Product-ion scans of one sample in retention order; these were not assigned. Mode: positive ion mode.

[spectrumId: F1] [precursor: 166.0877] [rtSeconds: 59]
# m/z	Rel. Int.
103.058	8203
104.060	764
120.083	10000
121.088	1072

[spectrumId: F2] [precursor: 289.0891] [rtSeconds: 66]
# m/z	Rel. Int.
102.062	497
114.070	1379
115.039	471
115.069	507
120.083	547
132.104	431
158.060	476
164.080	431
184.105	466
185.109	692
186.091	577
186.116	1294
198.060	456
199.122	918
200.095	431
214.080	456
214.116	817
215.090	712
216.106	792
227.118	2864
231.057	817
231.084	1073
232.064	431
245.128	2026
255.112	486
273.121	10000
274.130	1088
289.088	2507

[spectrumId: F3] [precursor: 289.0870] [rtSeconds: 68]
# m/z	Rel. Int.
114.072	1918
132.082	526
162.972	586
172.101	765
173.110	792
183.092	732
184.071	619
186.085	1305
186.123	1531
189.073	746
196.055	753
199.117	1558
201.112	859
213.063	906
214.110	2717
215.106	1445
227.083	1012
227.118	6177
228.089	606
231.089	1019
233.051	546
245.115	2004
245.136	1931
246.128	579
255.114	612
273.122	10000
274.130	1198
289.088	3696

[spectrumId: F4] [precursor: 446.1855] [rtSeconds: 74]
# m/z	Rel. Int.
95.018	983
103.011	454
103.041	9365
104.044	909
113.028	422
114.067	422
121.089	2566
131.069	1860
133.087	7314
134.085	422
141.021	3799
142.023	663
147.070	872
151.096	835
157.085	422
163.067	510
163.095	965
177.112	1405
195.124	839
207.122	9634
208.121	1600
209.105	649
235.121	4282
236.119	844
253.130	10000
254.077	441
254.135	1855
275.107	710

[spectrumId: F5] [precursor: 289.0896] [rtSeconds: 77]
# m/z	Rel. Int.
111.040	463
149.067	624
156.079	588
166.070	400
171.089	447
185.067	489
185.113	1014
186.097	796
186.117	2278
198.067	634
199.123	1565
212.099	489
214.106	1019
215.105	999
218.111	551
226.167	416
227.082	900
227.118	3267
231.008	603
231.085	3318
232.081	426
245.082	463
245.129	3291
255.114	416
273.120	10000
274.122	421
289.090	8652

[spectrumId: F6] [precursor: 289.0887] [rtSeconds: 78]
# m/z	Rel. Int.
149.072	414
185.007	494
185.109	690
186.116	1313
187.123	602
199.124	1787
214.108	1281
215.106	531
216.107	435
227.063	674
227.120	4866
231.034	460
231.085	3435
232.089	464
242.140	519
245.128	2573
255.113	523
273.121	10000
289.088	8423

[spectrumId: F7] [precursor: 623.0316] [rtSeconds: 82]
# m/z	Rel. Int.
125.996	498
204.975	402
287.946	442
289.940	705
291.938	650
311.944	514
331.953	1239
351.959	986
353.959	513
373.961	604
393.970	2667
395.969	467
413.976	1651
415.971	1353
455.985	2361
457.983	615
475.993	2647
477.986	3687
478.987	648
540.006	10000
541.011	1213
558.015	3320
623.032	9413

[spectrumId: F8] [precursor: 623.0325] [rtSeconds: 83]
# m/z	Rel. Int.
125.996	433
287.944	585
289.943	856
290.928	500
291.938	441
329.959	404
331.952	1307
351.959	1011
373.963	415
393.971	2087
395.962	518
413.975	1566
415.972	1323
455.987	2186
457.980	674
475.994	2700
477.988	4010
478.985	569
540.004	10000
541.011	1151
558.019	3047
559.018	548
623.030	8058

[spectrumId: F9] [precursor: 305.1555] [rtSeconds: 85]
# m/z	Rel. Int.
98.065	642
120.082	392
126.057	364
134.064	403
135.068	604
137.076	414
139.954	364
142.048	364
169.058	370
178.044	364
188.086	424
189.115	370
199.081	364
205.101	375
212.097	408
242.090	473
243.056	375
244.047	381
245.129	435
247.103	375
271.133	963
289.118	500
305.157	10000

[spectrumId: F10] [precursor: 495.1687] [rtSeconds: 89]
# m/z	Rel. Int.
261.132	958
319.083	1375
319.137	10000
320.143	1370

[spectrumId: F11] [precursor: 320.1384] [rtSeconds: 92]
# m/z	Rel. Int.
106.069	478
114.065	437
152.062	417
215.089	508
215.141	437
228.112	564
229.124	554
230.113	473
236.098	437
240.090	412
261.131	10000
262.126	686
275.108	1149
320.140	3862

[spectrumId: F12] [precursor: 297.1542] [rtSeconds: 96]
# m/z	Rel. Int.
102.040	3762
103.042	2294
105.074	555
107.001	10000
108.005	869
108.991	701
114.008	570
115.022	1103
115.059	1205
116.077	709
116.983	753
127.069	592
131.018	3425
132.022	562
133.087	584
135.089	540
142.075	577
143.049	548
148.044	3645
150.064	957
151.097	818
177.091	592
180.021	1227
182.013	540
184.069	840
190.073	694
222.064	540
255.098	606

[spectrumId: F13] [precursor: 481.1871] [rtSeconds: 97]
# m/z	Rel. Int.
116.068	418
130.092	613
210.042	870
249.018	402
305.064	518
305.157	10000
306.155	1260
307.167	414
319.141	414

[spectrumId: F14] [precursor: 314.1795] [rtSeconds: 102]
# m/z	Rel. Int.
102.995	540
103.042	10000
103.079	732
105.036	1328
122.072	696
131.072	2415
133.072	639
133.090	2783
138.058	511
140.086	873
149.062	781
151.092	540
162.056	511
165.120	639
166.060	483
169.100	511
177.116	490
178.087	511
180.071	717
185.077	795
195.126	497
204.090	561
222.113	717
234.077	590
249.121	838
253.135	646
269.133	654
297.103	518

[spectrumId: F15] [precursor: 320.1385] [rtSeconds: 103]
# m/z	Rel. Int.
114.064	489
114.994	547
136.046	591
138.057	477
140.072	667
142.043	464
151.064	794
173.058	464
198.099	528
201.092	464
225.087	458
228.115	458
243.113	445
247.066	705
249.101	426
261.132	10000
262.138	2319
275.106	1093
320.138	3305

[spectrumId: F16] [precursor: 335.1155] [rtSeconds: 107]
# m/z	Rel. Int.
112.020	483
116.989	591
118.076	490
131.951	483
133.093	526
156.987	505
177.047	635
184.077	728
200.075	519
201.104	569
217.101	1327
218.103	641
255.107	555
273.122	2271
274.102	735
274.130	699
275.105	4824
276.116	1320
287.110	880
315.104	707
333.115	10000

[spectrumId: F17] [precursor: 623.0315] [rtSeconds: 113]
# m/z	Rel. Int.
125.994	428
269.940	628
287.942	478
289.944	514
290.930	498
291.940	485
311.951	475
329.953	560
331.952	1190
333.945	412
351.962	908
353.956	590
373.963	474
393.971	2387
395.966	458
413.973	1999
415.972	1627
455.987	2114
457.983	842
475.993	2561
477.989	4211
478.981	544
540.006	10000
541.011	1401
558.019	3402
623.030	9422

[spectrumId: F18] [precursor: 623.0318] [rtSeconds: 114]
# m/z	Rel. Int.
289.947	890
290.927	543
329.955	543
331.953	1064
351.959	965
373.964	564
393.968	2300
395.966	509
413.978	1221
415.972	1531
455.989	2045
457.983	752
475.993	2298
477.989	3782
478.990	642
540.005	10000
541.011	1101
558.019	3395
623.032	8078

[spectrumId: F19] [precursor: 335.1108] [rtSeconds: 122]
# m/z	Rel. Int.
149.059	404
150.062	693
177.059	530
202.062	671
229.102	493
240.235	441
241.092	519
256.068	441
271.113	409
273.110	798
275.110	5640
276.104	997
276.121	1013
333.035	651
333.114	10000

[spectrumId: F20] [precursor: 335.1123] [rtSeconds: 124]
# m/z	Rel. Int.
134.072	433
157.105	403
213.096	403
217.100	433
270.083	457
273.108	541
275.045	615
275.110	4775
276.080	522
276.112	649
287.128	516
333.116	10000

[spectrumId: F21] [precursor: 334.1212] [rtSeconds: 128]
# m/z	Rel. Int.
149.063	947
227.123	590
273.122	456
275.110	10000
276.113	1035
287.107	561
334.118	1966

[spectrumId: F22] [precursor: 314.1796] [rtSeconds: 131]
# m/z	Rel. Int.
103.043	10000
103.081	1382
104.045	1250
131.074	1387
133.055	431
133.086	1646
140.085	465
149.060	406
163.097	454
175.093	875
177.116	1082
251.132	431
269.129	542

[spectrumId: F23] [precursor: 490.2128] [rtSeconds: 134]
# m/z	Rel. Int.
103.042	10000
103.077	627
119.076	586
121.088	422
131.072	2847
133.088	5830
134.092	758
141.020	2891
147.067	1699
159.031	565
163.100	1467
165.115	1161
175.096	3716
177.113	4104
178.119	635
191.094	1731
195.124	1365
207.123	972
239.150	891
251.149	3584
252.153	497
253.131	407
269.161	1460
279.147	868
297.153	7837
298.157	1249
319.135	1366

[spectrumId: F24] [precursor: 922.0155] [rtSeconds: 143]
# m/z	Rel. Int.
201.119	157
246.037	146
346.105	153
367.145	146
430.075	208
453.963	183
554.146	159
789.982	164
791.013	181
922.022	10000

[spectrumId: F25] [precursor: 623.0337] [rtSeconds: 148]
# m/z	Rel. Int.
289.943	662
290.926	424
309.951	410
329.952	582
331.951	1100
333.947	389
351.958	759
353.953	435
373.965	472
393.968	2248
395.964	462
413.976	1325
415.971	1384
416.957	475
455.988	2086
457.983	655
475.992	2376
476.998	402
477.990	3667
478.996	507
540.005	9695
541.004	1260
558.016	3564
623.033	10000

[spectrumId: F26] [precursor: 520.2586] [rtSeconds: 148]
# m/z	Rel. Int.
103.044	3596
131.070	1096
133.090	10000
134.093	698
141.018	2573
141.057	763
177.075	1185
177.114	4285
178.118	787
187.075	731
195.120	1185
210.041	5137
221.137	1283
228.072	958
234.038	893
239.137	682
239.154	795
283.173	1039
295.172	731
307.095	739
327.123	917
327.200	7329
328.204	2793
332.076	861
349.186	723
361.149	739
379.083	1047
517.204	706

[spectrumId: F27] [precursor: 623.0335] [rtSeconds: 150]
# m/z	Rel. Int.
125.994	438
269.936	437
287.948	441
289.941	510
309.952	403
329.957	461
331.954	870
333.947	403
351.963	812
353.958	508
373.970	384
393.973	2374
395.960	451
413.975	1369
415.971	1574
455.991	1696
457.982	552
475.995	2079
477.992	3360
478.999	529
540.007	9465
541.009	1075
558.019	3209
559.021	449
623.032	10000

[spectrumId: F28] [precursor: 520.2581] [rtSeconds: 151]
# m/z	Rel. Int.
103.045	1027
131.076	452
133.088	9443
134.092	738
141.021	2042
147.069	513
177.115	5127
195.107	435
195.126	662
210.043	2600
221.142	1372
239.151	1584
283.174	668
327.085	558
327.199	10000
328.198	2012
349.182	626

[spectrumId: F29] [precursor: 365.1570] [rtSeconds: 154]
# m/z	Rel. Int.
305.156	4033
306.161	517
363.161	10000
365.161	577

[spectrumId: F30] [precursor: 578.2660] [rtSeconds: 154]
# m/z	Rel. Int.
103.042	10000
119.079	1515
131.072	1740
133.089	5029
134.094	681
141.019	922
147.065	1572
163.099	1200
175.088	1205
177.115	2737
178.117	561
191.092	1436
200.093	592
207.122	1887
208.129	561
219.117	802
221.100	566
221.133	697
235.118	859
253.164	561
296.174	729
301.064	555
323.166	561
339.201	928
341.186	650
385.207	3748
386.209	1561
558.228	624

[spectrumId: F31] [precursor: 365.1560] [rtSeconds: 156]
# m/z	Rel. Int.
305.156	4170
306.159	594
363.160	10000
365.160	679

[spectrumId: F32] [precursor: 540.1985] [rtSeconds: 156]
# m/z	Rel. Int.
305.159	1013
363.160	10000
364.162	1458
365.160	409

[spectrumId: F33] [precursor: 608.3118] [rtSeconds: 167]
# m/z	Rel. Int.
103.041	1283
131.067	484
133.088	10000
134.091	536
175.098	569
177.113	4661
210.041	967
221.137	1093
239.152	598
327.198	417
371.229	584
415.254	5630
416.257	1704
437.228	795

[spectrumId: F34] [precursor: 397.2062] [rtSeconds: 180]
# m/z	Rel. Int.
103.042	10000
103.081	1604
104.037	690
122.101	607
131.072	578
133.089	643
138.066	613
147.061	654
161.098	784
164.069	1002
174.060	914
192.097	696
193.137	566
207.110	944
208.082	548
217.093	631
223.100	590
238.128	690
241.090	536
242.087	991
249.163	572
251.141	595
265.163	536
266.167	961
286.133	548
299.164	578
313.179	654
395.228	590

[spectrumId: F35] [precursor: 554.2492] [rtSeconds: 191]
# m/z	Rel. Int.
437.236	1080
495.240	9241
496.244	2060
497.245	403
554.249	10000

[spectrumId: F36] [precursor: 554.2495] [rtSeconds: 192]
# m/z	Rel. Int.
437.235	1111
495.240	10000
496.243	2108
497.247	408
554.248	9574

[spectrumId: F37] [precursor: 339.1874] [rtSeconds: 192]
# m/z	Rel. Int.
103.043	5503
129.105	478
130.089	10000
131.091	478
133.091	448
147.069	540
147.114	7344
148.114	502
160.048	502

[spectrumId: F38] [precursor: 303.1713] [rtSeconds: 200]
# m/z	Rel. Int.
103.044	3118
112.077	953
131.077	1246
133.089	4006
167.083	1152
177.115	977
183.080	1117
198.092	947
200.105	959
210.093	970
213.101	4133
226.073	3679
227.115	1462
228.066	1164
228.083	1158
228.119	1456
229.086	1140
238.116	1620
240.072	1696
240.091	2205
241.096	9429
242.107	1678
255.076	983
255.114	4304
256.099	10000
257.098	3064
283.108	1210
287.105	1310

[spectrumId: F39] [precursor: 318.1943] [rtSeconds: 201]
# m/z	Rel. Int.
102.072	824
103.044	10000
103.077	967
106.069	767
119.071	834
133.088	6963
137.064	1344
147.068	1925
177.114	2396
191.097	800
196.100	3735
226.067	1672
228.103	796
229.105	1344
236.037	820
239.153	796
240.085	829
241.053	1000
241.094	5767
242.099	1458
255.113	2106
256.098	3149
259.111	1224
273.119	1730
283.108	3174
284.097	862
301.079	800
301.117	2505

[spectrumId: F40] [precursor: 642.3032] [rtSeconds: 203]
# m/z	Rel. Int.
103.043	235
114.068	366
241.121	405
255.117	336
283.108	217
299.110	258
319.134	237
363.138	235
521.240	253
525.287	462
583.295	5261
584.299	1907
585.301	518
642.302	10000

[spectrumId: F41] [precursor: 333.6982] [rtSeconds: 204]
# m/z	Rel. Int.
102.073	1217
103.043	10000
103.081	612
104.045	995
121.088	645
131.073	723
133.088	4270
147.064	484
149.062	484
172.076	556
175.094	687
177.115	1447
194.077	471
197.097	468
198.099	461
200.073	746
207.133	550
215.092	635
216.102	1139
235.122	681
241.093	1073
242.107	1388
256.097	569
270.108	1505
271.123	615
283.097	648
298.106	2261
317.116	540

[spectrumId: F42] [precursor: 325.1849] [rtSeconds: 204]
# m/z	Rel. Int.
103.040	2783
113.062	727
124.080	745
131.076	864
133.089	2224
136.078	2410
153.072	1509
164.074	10000
164.114	627
165.073	1093
171.067	652
177.114	1689
182.081	1782
183.082	640
184.083	609
188.063	727
191.081	646
197.032	938
202.097	621
221.139	727
223.017	1143
233.036	944
234.036	845
251.045	751
256.100	602
257.069	820
291.071	733
325.185	646

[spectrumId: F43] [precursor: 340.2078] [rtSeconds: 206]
# m/z	Rel. Int.
103.041	10000
131.071	1251
133.064	822
133.089	2866
147.070	1119
148.093	611
160.047	641
163.105	768
164.076	1185
167.090	1366
177.094	859
177.113	1378
182.081	798
184.071	653
201.101	1130
207.083	714
239.155	617
274.161	840
277.093	720
277.142	707
279.092	1064
289.145	750
292.162	737
295.101	2068
296.114	1064
311.150	635
323.093	1947
325.106	822

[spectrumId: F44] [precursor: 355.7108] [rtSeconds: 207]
# m/z	Rel. Int.
102.071	912
103.042	10000
103.080	1060
104.047	877
105.042	496
113.064	521
121.089	427
131.074	1345
133.088	6270
147.066	1451
175.098	936
177.112	1221
191.069	405
191.093	425
196.040	437
201.112	468
207.117	453
221.138	751
235.113	425
239.154	792
265.117	463
292.110	675
295.108	2010
338.110	417
339.108	435

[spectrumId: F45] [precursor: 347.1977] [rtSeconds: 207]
# m/z	Rel. Int.
102.070	808
103.041	10000
103.078	981
104.046	632
113.063	467
121.052	514
124.082	507
131.070	478
133.088	6592
134.092	889
135.080	724
137.043	588
147.070	757
173.084	529
175.098	657
177.116	2957
187.090	533
192.017	503
229.100	540
239.151	1190
240.100	665
241.101	507
255.070	569
255.115	613
269.084	496
287.102	624
300.103	547
304.132	489

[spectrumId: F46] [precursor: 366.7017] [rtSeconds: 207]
# m/z	Rel. Int.
102.072	934
103.042	10000
103.079	1279
121.091	939
131.072	988
133.088	6494
147.067	1271
151.088	518
152.078	775
163.101	1030
175.100	577
177.114	3574
184.071	498
191.092	1582
207.124	719
219.120	637
221.144	1400
235.120	1449
243.123	512
283.167	787
287.140	549
301.122	858
345.146	609

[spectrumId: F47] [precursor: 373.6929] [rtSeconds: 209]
# m/z	Rel. Int.
103.043	10000
104.044	594
131.075	805
133.088	1626
147.069	1763
163.098	645
177.111	901
191.094	594
194.080	1176
207.124	1032
231.087	480
235.119	1583

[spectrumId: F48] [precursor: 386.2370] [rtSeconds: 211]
# m/z	Rel. Int.
102.072	720
103.041	10000
103.078	495
104.046	519
121.089	633
131.072	1084
133.087	9160
134.092	625
146.097	401
147.067	1135
164.107	459
175.102	787
177.115	4192
184.075	403
207.126	1104
219.122	446
221.137	1525
235.119	454
239.148	596
255.114	2026
283.168	1053

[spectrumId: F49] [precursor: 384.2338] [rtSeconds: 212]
# m/z	Rel. Int.
102.069	519
102.996	418
103.043	10000
103.079	1055
104.042	454
107.053	457
113.062	492
131.074	1017
133.087	3855
147.069	1875
155.088	410
157.084	442
175.099	598
177.114	896
191.084	504
191.098	610
201.105	418
207.124	489
219.122	672
239.106	563
241.099	528
253.151	416
255.114	1285
283.075	404
283.108	787
301.118	483

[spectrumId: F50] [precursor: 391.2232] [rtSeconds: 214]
# m/z	Rel. Int.
102.074	1298
103.043	10000
103.077	1025
121.090	773
133.087	5283
137.059	920
148.089	1083
152.076	1146
156.074	762
177.113	2781
187.077	1051
197.084	872
201.101	793
221.146	1156
227.111	825
239.143	799
241.121	1440
251.092	830
257.108	872
269.085	767
277.040	1324
287.115	1041
299.097	1550
313.115	1523
315.145	878
341.099	1760
345.121	841
350.063	788

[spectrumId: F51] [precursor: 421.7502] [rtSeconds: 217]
# m/z	Rel. Int.
102.070	857
103.043	10000
103.078	706
110.072	863
114.072	1255
131.072	2375
133.088	8569
137.082	795
146.099	846
147.068	1686
171.123	695
177.115	4263
178.115	980
191.093	1322
207.118	919
221.111	818
221.132	1462
225.104	924
227.095	751
232.083	773
239.120	745
241.134	1495
253.136	728
279.140	762
304.109	661
321.145	1501
363.159	3008
403.196	851

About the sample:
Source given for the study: animalia
MS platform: maXis
Preparation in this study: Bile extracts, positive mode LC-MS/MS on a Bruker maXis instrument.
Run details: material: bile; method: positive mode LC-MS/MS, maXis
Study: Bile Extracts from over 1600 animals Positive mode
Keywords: Bile Acids, Animals, Bile Salts
MassIVE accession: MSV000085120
